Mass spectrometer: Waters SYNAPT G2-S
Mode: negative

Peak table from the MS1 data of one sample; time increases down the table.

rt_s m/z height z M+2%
578 379.267 5.2e2 - -
578 184.098 3.2e2 - -
579 369.172 7.5e2 - -
579 118.926 5.0e2 - -
579 178.051 5.0e2 - -
579 567.017 4.7e2 - -
579 443.298 3.4e2 - -
579 313.110 2.4e2 - -
579 541.023 2.4e2 - -
580 365.231 2.0e3 1 -
580 165.979 6.6e2 - -
580 118.925 5.8e2 - -
580 531.060 4.3e2 - -
580 263.058 3.1e2 - -
581 339.146 1.3e3 - -
581 429.193 8.0e2 - -
581 370.137 3.2e2 - -
581 213.015 2.7e2 - -
582 405.171 1.6e3 - -
582 457.313 9.8e2 - -
582 370.175 2.7e2 - -
582 383.152 2.3e2 - -
585 595.283 7.7e2 - -
585 285.115 7.4e2 - -
585 365.162 5.4e2 - -
585 377.270 5.2e2 - -
585 379.267 3.8e2 - -
585 395.151 2.8e2 - -
585 341.002 2.5e2 - -
586 429.261 1.0e3 - -
586 283.108 3.8e2 - -
586 279.123 3.2e2 - -
586 168.989 2.8e2 - -
587 435.203 4.2e2 - -
588 114.934 3.4e2 - -
588 382.169 3.1e2 - -
589 383.187 4.2e3 - -
589 194.906 8.5e2 - -
590 405.172 6.2e2 - -
590 385.190 4.6e2 - -
590 121.029 4.1e2 - -
590 299.094 3.4e2 - -
590 265.904 3.0e2 - -
591 431.188 2.2e3 1 26
591 257.048 3.4e2 - -
591 271.063 2.8e2 - -
592 263.058 5.4e2 - -
592 244.975 4.2e2 - -
592 613.388 3.7e2 - -
592 552.047 3.3e2 - -
593 344.152 3.6e2 - -
593 381.194 3.1e2 - -
595 384.189 1.3e3 - -
595 531.065 4.7e2 - -
595 271.030 2.6e2 - -
595 290.857 2.5e2 - -
596 529.061 4.1e3 - -
597 353.161 4.2e3 1 -
597 255.232 3.6e3 - -
597 383.151 2.4e3 - -
597 299.257 8.4e2 - -
597 437.218 5.4e2 1 -
597 277.143 2.5e2 - -
598 551.042 1.3e3 - -
598 283.109 7.1e2 - -
598 491.356 3.8e2 - -
598 695.321 2.8e2 - -
599 499.360 5.9e2 - -
599 759.311 3.5e2 - -
599 432.189 2.9e2 - -
600 134.894 3.9e3 - -
600 409.165 2.5e3 1 -
600 349.234 2.2e3 - -
600 785.329 2.2e3 - -
600 530.064 9.8e2 - -
600 801.302 8.8e2 - -
600 802.304 7.5e2 - -
600 135.895 5.6e2 - -
600 365.207 5.4e2 - -
601 136.892 1.2e3 - -
601 393.171 6.6e2 - -
601 722.336 6.1e2 1 -
601 721.331 5.8e2 - -
603 216.853 1.7e3 - -
603 341.141 7.8e2 - -
604 407.187 4.1e3 - -
604 353.140 1.4e3 - -
604 531.060 4.3e2 - -
604 251.131 3.2e2 - -
604 339.127 2.6e2 - -
606 117.928 7.1e2 - -
606 238.835 6.8e2 - -
606 657.333 6.0e2 1 -
606 179.882 3.1e2 - -
606 319.179 2.5e2 - -
607 274.885 3.1e2 - -
607 101.933 2.5e2 - -
608 379.155 5.4e2 - -
608 199.851 4.8e2 - -
608 385.159 3.3e2 - -
608 176.895 2.5e2 - -
609 367.176 5.4e2 - -
609 338.759 3.0e2 - -
610 200.858 2.1e3 1 -
610 567.016 6.0e2 - -
610 248.971 3.1e2 - -
611 220.954 2.4e2 - -
612 433.328 4.8e2 - -
613 217.853 5.1e2 - -
614 100.933 1.3e3 - -
614 309.099 8.0e2 - -
614 453.392 4.8e2 - -
614 256.845 3.6e2 - -
614 214.858 2.5e2 - -
615 128.928 3.4e2 - -
615 596.290 2.9e2 - -
615 200.995 2.4e2 - -
617 144.923 1.5e3 - -
617 222.840 5.6e2 - -
617 422.977 3.6e2 - -
617 371.174 3.3e2 - -
617 325.183 3.0e2 - -
618 395.185 1.0e3 - -
618 184.864 2.4e2 - -
620 669.453 3.3e2 - -
620 434.188 2.7e2 - -
621 327.125 6.7e2 - -
621 382.177 3.8e2 - -
621 146.966 3.0e2 - -
621 342.142 2.7e2 - -
622 328.127 2.9e2 - -
623 236.960 3.2e2 - -
623 244.973 3.1e2 - -
623 370.170 3.0e2 - -
623 357.162 2.3e2 - -
628 265.903 3.6e2 - -
628 172.097 3.1e2 - -
628 283.135 2.8e2 - -
628 433.180 2.3e2 - -
629 667.507 3.0e2 - -
629 545.313 2.9e2 - -
629 339.124 2.8e2 - -
630 405.063 5.2e2 1 -
630 421.036 4.1e2 - -
630 866.498 2.4e2 - -
631 333.133 1.4e3 1 -
631 323.104 3.8e2 - -
631 307.157 3.5e2 - -
631 449.028 2.7e2 - -
631 400.997 2.4e2 - -
632 365.070 8.3e2 1 21
633 349.105 3.7e2 - -
633 862.586 3.3e2 1 -
634 354.142 5.9e2 - -
634 469.222 5.4e2 - -
634 433.058 4.3e2 - -
634 369.298 3.4e2 - -
634 350.125 3.4e2 - -
635 218.986 2.7e2 - -
635 145.923 2.7e2 - -
635 268.143 2.6e2 - -
635 271.062 2.4e2 - -
636 837.570 5.4e2 - -
636 415.222 4.4e2 1 -
637 381.192 3.3e3 1 -
637 283.263 3.2e3 1 -
637 409.308 2.9e3 1 -
637 409.202 2.0e3 1 -
637 411.181 1.1e3 - -
637 467.279 8.9e2 1 -
637 351.248 4.6e2 - -
637 491.354 2.6e2 - -
637 213.015 2.4e2 - -
639 433.232 4.4e2 - -
639 422.976 3.1e2 - -
639 367.355 2.4e2 - -
640 836.572 1.3e3 1 19
641 776.551 4.0e2 1 -
641 298.156 3.4e2 - -
642 244.975 4.9e2 - -
642 205.937 2.7e2 - -
645 531.057 3.0e2 - -
646 365.139 3.2e2 - -
647 209.078 2.6e2 - -
648 383.313 6.2e2 - -
648 409.097 4.4e2 - -
648 200.995 3.8e2 - -
650 377.159 7.9e2 1 -
650 342.144 3.0e2 - -
651 118.925 3.3e2 - -
653 339.199 3.0e2 - -
653 397.203 2.8e2 - -
654 483.269 7.6e2 - -
655 299.147 3.0e2 - -
655 309.151 2.6e2 - -
657 365.137 2.6e2 - -
658 697.482 3.0e2 - -
658 453.122 2.4e2 - -
659 421.184 5.8e2 - -
661 321.172 2.0e3 - -
661 838.579 3.0e2 - -
661 385.188 2.4e2 - -
662 397.200 5.9e2 - -
662 567.008 3.5e2 - -
663 186.929 2.4e2 - -
666 322.174 3.2e2 - -
666 357.157 2.9e2 - -
667 521.146 3.9e2 - -
667 386.234 3.0e2 - -
668 489.209 8.6e2 1 -
668 465.210 3.9e2 - -
669 323.188 1.6e3 1 -
669 393.102 4.0e2 - -
669 599.315 2.3e2 - -
670 377.138 3.8e2 - -
670 378.157 3.8e2 - -
670 461.087 3.4e2 - -
672 433.092 2.8e2 - -
673 441.249 3.2e3 - -
673 361.164 1.5e3 1 -
673 280.973 3.2e2 - -
674 433.233 3.9e2 - -
674 296.176 3.7e2 - -
674 865.491 3.4e2 - -
674 351.135 3.4e2 - -
674 443.249 2.7e2 - -
675 183.012 4.7e2 - -
675 378.152 3.0e2 - -
676 485.275 2.0e3 1 9
676 187.097 4.8e2 - -
676 339.198 4.7e2 - -
676 380.158 2.4e2 - -
677 529.300 1.2e3 1 -
677 573.327 5.7e2 - -
678 337.033 2.8e2 - -
679 379.154 1.0e3 - -
679 218.986 3.2e2 - -
679 174.000 3.0e2 - -
680 433.236 3.2e2 - -
681 367.213 1.3e3 1 -
681 193.087 4.1e2 - -
681 323.167 2.8e2 - -
683 397.331 9.1e2 - -
683 349.000 3.0e2 - -
684 129.975 3.8e2 - -
685 433.232 3.7e2 - -
685 213.976 3.2e2 - -
685 400.998 2.8e2 - -
686 136.893 3.5e2 - -
686 369.167 2.4e2 - -
687 233.972 3.3e2 - -
687 483.272 2.7e2 - -
687 481.291 2.6e2 - -
688 267.146 2.6e2 - -
689 173.997 3.8e2 - -
689 531.064 2.6e2 - -
690 411.217 1.9e3 1 -
690 481.296 5.7e2 1 -
691 411.240 9.5e2 1 -
691 357.161 2.7e2 - -
692 695.540 4.0e2 - -
692 400.905 2.4e2 - -
695 307.193 2.1e3 1 -
695 405.189 3.9e2 - -
696 382.174 4.6e2 - -
697 354.138 3.0e2 - -
698 327.178 6.2e2 - -
698 531.060 3.1e2 - -
699 341.143 4.2e2 - -
699 273.075 3.5e2 - -
699 296.947 3.2e2 - -
700 455.267 3.8e2 - -
700 394.174 2.7e2 - -
701 552.045 2.6e2 1 -
702 367.156 3.0e2 - -
702 411.347 2.8e2 - -
703 393.169 7.8e2 - -
703 271.063 2.8e2 - -
707 184.098 3.1e2 - -
708 327.180 1.0e3 - -
708 409.142 2.9e2 - -
710 681.528 2.5e2 - -
711 353.198 7.9e2 - -
712 218.987 3.8e2 - -
712 411.345 3.4e2 - -
712 215.001 2.9e2 - -
712 425.233 2.5e2 - -
712 327.192 2.4e2 - -
713 369.173 4.9e2 - -
713 362.234 3.4e2 - -
713 481.296 3.4e2 - -
714 476.275 3.4e2 - -
714 186.113 2.8e2 - -
716 327.182 4.2e2 - -
716 384.934 2.6e2 - -
716 353.160 2.4e2 - -
716 267.144 2.4e2 - -
717 349.203 5.6e2 - -
717 209.080 3.0e2 - -
718 351.220 6.5e2 - -
718 357.157 2.8e2 - -
719 321.209 2.8e3 1 -
719 425.254 1.8e3 1 -
720 397.226 4.2e2 - -
722 339.126 2.4e2 - -
725 440.950 4.1e2 - -
727 118.924 2.9e2 - -
728 165.999 3.7e2 - -
728 388.251 2.9e2 - -
728 273.076 2.4e2 - -
729 469.279 5.6e2 1 -
729 264.933 4.2e2 - -
729 640.620 4.0e2 - -
729 342.142 2.4e2 - -
730 353.035 2.4e2 - -
731 335.224 3.3e2 - -
731 407.183 2.9e2 - -
731 837.575 2.5e2 - -
732 513.306 3.5e2 - -
732 225.053 2.6e2 - -
732 552.048 2.4e2 - -
733 215.000 3.2e2 - -
734 424.982 2.7e2 - -
734 395.244 2.6e2 - -
735 341.196 2.5e2 - -
735 323.041 2.4e2 - -
736 255.234 2.4e2 - -
737 187.097 3.4e2 - -
739 183.003 2.8e2 - -
739 342.144 2.8e2 - -
739 354.146 2.5e2 - -
739 328.127 2.3e2 - -
740 178.050 5.4e2 - -
740 357.158 3.1e2 - -
740 218.996 3.1e2 - -
740 770.500 2.4e2 - -
741 149.994 3.3e2 - -
742 531.068 2.7e2 - -
742 433.229 2.5e2 - -
743 340.201 1.1e3 - -
743 200.994 9.7e2 - -
743 168.988 2.7e2 - -
744 228.010 3.1e2 - -
744 452.927 3.0e2 - -
744 146.966 2.4e2 - -
744 468.893 2.4e2 - -
745 341.140 7.1e2 - -
745 322.211 2.3e2 - -
746 283.264 2.4e2 - -
747 379.156 3.4e2 - -
748 425.360 8.1e2 - -
748 525.285 5.3e2 - -
748 426.362 3.8e2 - -
748 228.981 3.3e2 - -
748 283.987 2.3e2 - -
749 365.234 7.0e2 1 -
751 349.000 4.5e2 - -
751 183.002 2.6e2 - -
751 128.960 2.3e2 - -
752 439.960 4.4e2 - -
752 681.525 2.6e2 1 -
752 271.028 2.5e2 - -
753 391.226 3.7e2 - -
754 327.125 7.6e2 - -
755 369.171 4.7e2 - -
755 269.045 2.8e2 - -
756 367.156 3.6e2 - -
756 297.151 3.0e2 - -
756 353.160 2.8e2 - -
757 379.154 4.2e2 - -
757 328.129 2.7e2 - -
758 339.126 2.7e2 - -
759 296.945 2.8e2 - -
760 439.248 1.1e3 1 27
760 356.158 1.1e3 1 -
760 213.014 3.3e2 - -
760 342.141 2.8e2 - -
760 128.929 2.8e2 - -
760 382.176 2.5e2 - -
761 385.186 2.6e2 - -
763 348.893 3.9e2 - -
763 865.499 2.7e2 - -
763 265.903 2.6e2 - -
763 866.495 2.4e2 - -
764 381.171 9.8e2 1 -
764 384.189 8.9e2 - -
764 321.210 4.8e2 - -
764 165.979 4.8e2 - -
765 179.071 2.5e2 - -
766 567.017 4.2e2 - -
766 193.087 3.8e2 - -
768 157.011 4.1e2 - -
768 244.976 4.1e2 - -
768 491.356 3.5e2 - -
768 255.232 2.3e2 - -
768 433.236 2.3e2 - -
769 409.260 3.8e2 - -
772 481.422 4.9e2 - -
772 354.141 4.3e2 - -
772 325.109 2.5e2 - -
